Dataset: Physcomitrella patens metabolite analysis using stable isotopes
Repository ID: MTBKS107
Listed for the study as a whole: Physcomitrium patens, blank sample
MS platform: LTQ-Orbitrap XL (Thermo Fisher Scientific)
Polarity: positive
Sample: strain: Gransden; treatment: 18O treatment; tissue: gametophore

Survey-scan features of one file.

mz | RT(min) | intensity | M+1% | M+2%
825.561 | 55.45 | 9.8e4 | 51 | 14
856.605 | 55.65 | 1.9e4 | 57 | -
842.589 | 55.70 | 1.2e5 | 55 | 15
792.573 | 55.70 | 2.5e4 | 48 | 14
847.544 | 55.70 | 2.1e4 | 47 | 12
1008.674 | 56.01 | 3.3e4 | 64 | 23
593.283 | 56.06 | 6.5e4 | 38 | 52
932.642 | 56.17 | 2.9e4 | 44 | -
1086.337 | 56.22 | 9.9e4 | 102 | 89
936.673 | 56.22 | 9.7e4 | 53 | 14
902.828 | 56.22 | 7.0e4 | 58 | 20
941.628 | 56.22 | 3.8e4 | 54 | 15
1308.397 | 56.22 | 1.7e4 | - | -
642.217 | 56.36 | 1.2e5 | 51 | 28
371.105 | 56.36 | 3.7e4 | 25 | 12
649.131 | 56.36 | 2.1e4 | 34 | 27
792.571 | 56.51 | 7.1e4 | 45 | 7
796.603 | 56.56 | 1.5e5 | 50 | 12
801.559 | 56.56 | 9.0e4 | 52 | 12
797.527 | 56.56 | 3.6e4 | 54 | -
794.589 | 56.56 | 2.9e4 | 48 | -
986.690 | 56.56 | 2.3e4 | 47 | 18
806.587 | 56.56 | 2.2e4 | 43 | -
817.533 | 56.56 | 1.7e4 | 56 | 11
866.646 | 56.56 | 1.7e4 | 47 | -
810.619 | 56.61 | 5.2e4 | 50 | 14
916.844 | 56.61 | 2.0e4 | 64 | 20
836.636 | 56.61 | 1.8e4 | 47 | 18
1012.318 | 56.61 | 1.8e4 | 83 | -
822.620 | 56.71 | 5.3e4 | 53 | -
978.630 | 56.71 | 4.4e4 | 51 | -
828.580 | 56.71 | 1.7e4 | 29 | -
963.616 | 56.76 | 5.4e4 | - | -
983.586 | 56.76 | 2.5e4 | - | -
537.173 | 56.82 | 1.2e5 | - | -
958.661 | 56.82 | 9.0e4 | 54 | -
557.103 | 56.82 | 8.5e4 | - | -
538.170 | 56.82 | 8.4e4 | 20 | -
503.115 | 56.82 | 2.2e4 | - | -
184.006 | 56.85 | 1.5e5 | - | -
181.991 | 56.85 | 1.3e5 | - | -
100.512 | 56.85 | 1.3e5 | - | -
171.994 | 56.85 | 1.2e5 | - | -
102.537 | 56.85 | 1.0e5 | - | -
271.921 | 56.85 | 1.0e5 | - | -
213.021 | 56.85 | 9.8e4 | - | -
151.037 | 56.85 | 9.1e4 | - | -
140.998 | 56.85 | 7.9e4 | - | -
499.281 | 56.85 | 7.2e4 | - | -
140.964 | 56.85 | 6.3e4 | - | -
617.523 | 56.85 | 6.1e4 | 47 | -
550.189 | 56.85 | 5.1e4 | 26 | -
139.020 | 56.85 | 4.7e4 | - | -
188.981 | 56.85 | 4.4e4 | - | -
709.422 | 56.85 | 4.1e4 | - | -
112.520 | 56.85 | 3.6e4 | - | -
143.961 | 56.85 | 3.5e4 | - | -
171.008 | 56.85 | 3.2e4 | - | -
461.221 | 56.85 | 3.2e4 | - | -
181.017 | 56.85 | 3.1e4 | - | -
104.032 | 56.85 | 2.2e4 | - | -
142.993 | 56.85 | 2.1e4 | - | -
799.546 | 56.85 | 2.1e4 | - | -
101.510 | 56.85 | 1.9e4 | - | -
130.161 | 56.85 | 1.8e4 | - | -
779.578 | 56.89 | 4.1e4 | - | -
355.215 | 56.89 | 3.7e4 | - | -
